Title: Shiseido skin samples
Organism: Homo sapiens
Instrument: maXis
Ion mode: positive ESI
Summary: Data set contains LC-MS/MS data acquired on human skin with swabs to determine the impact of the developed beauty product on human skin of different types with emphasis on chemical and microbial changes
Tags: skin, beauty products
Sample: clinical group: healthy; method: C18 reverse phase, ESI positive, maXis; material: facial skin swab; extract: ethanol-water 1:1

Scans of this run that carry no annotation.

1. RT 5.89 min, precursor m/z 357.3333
327.9085	2
321.2115	2
298.3113	3
297.2924	14
296.3661	3
296.2934	100
291.8946	4
271.9238	2
254.9105	2
234.9580	2
99.0516	2

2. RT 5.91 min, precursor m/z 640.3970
638.3808	27
526.2964	21
450.8009	23
433.2645	24
355.1704	21
328.6600	22
260.1600	24
253.1469	27
216.1324	25
191.1277	55
177.1111	73
175.1348	70
147.0992	36
131.1064	38
117.0891	98
103.0752	100
90.0631	23
89.0615	43

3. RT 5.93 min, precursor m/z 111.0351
98.0562	28
88.0201	100

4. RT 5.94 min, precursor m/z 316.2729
306.6863	11
298.3160	11
298.2924	12
290.8995	15
283.1496	10
280.2951	8
280.2647	10
269.9322	12
268.2754	8
256.2450	8
255.2305	32
252.8712	13
250.8926	10
150.0715	7
149.0570	10
107.0882	9
106.0856	100
88.0733	18

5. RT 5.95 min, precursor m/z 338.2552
321.2811	26
296.8862	8
296.3033	100
292.3218	14
284.9694	35
284.0972	23
261.1334	30
221.1192	36
210.0835	39
188.9016	42
181.0846	27
141.0610	58

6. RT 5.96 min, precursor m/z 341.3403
298.2953	3
297.2977	17
296.2938	100

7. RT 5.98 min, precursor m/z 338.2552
336.2511	42
335.1007	72
310.9011	34
308.9344	48
296.2905	100
296.2182	34
295.1508	49
284.0620	10
261.8253	20
255.8883	37
237.1754	30
200.1925	11
198.9789	6

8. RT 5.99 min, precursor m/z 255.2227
238.2269	16
237.2222	100
219.2082	69
185.1505	13
182.1644	13
181.1532	21
167.1689	16
167.1440	27
157.1181	26
139.1101	42
136.1197	16
129.0847	13
125.1356	13
111.1232	13
111.0804	31
95.0858	28
93.0571	17
85.0982	19

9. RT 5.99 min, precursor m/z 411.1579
400.2313	14
394.1568	24
393.1580	42
364.8336	13
349.2295	18
348.8032	13
331.2153	100
329.1994	14
313.2021	32
305.2016	16
286.1662	20
274.9401	13
270.1850	15
269.1810	37
243.1630	50
242.9365	20
225.1467	29
187.0213	14

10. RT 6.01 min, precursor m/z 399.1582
397.2934	35
397.1334	5
392.3660	5
383.1713	7
382.1624	12
381.1609	100
363.1495	9
319.2146	15
302.2060	6
301.9054	5
301.2038	48
298.0491	5
283.1995	8
279.1812	7
262.1773	10
261.1697	15
243.1673	5
112.9905	5

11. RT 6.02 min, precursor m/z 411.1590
409.3021	45
393.1696	100
390.7485	27
369.1597	59
349.2324	55
332.2235	26
331.2194	96
325.1567	45
298.9056	37
288.2113	37
287.1920	86
262.1792	45
259.1572	25
243.1581	76
211.0873	30
151.0549	51
115.0737	33
99.0765	34

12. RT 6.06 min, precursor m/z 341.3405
339.0106	3
317.1798	5
310.9082	3
298.9936	6
297.2990	35
296.2934	100
258.1336	5
224.0261	5
223.1590	3
215.0251	4
214.2534	5
211.1072	6
169.1944	4
163.0745	97
163.0502	3
160.9974	3
105.0332	29
97.1078	6
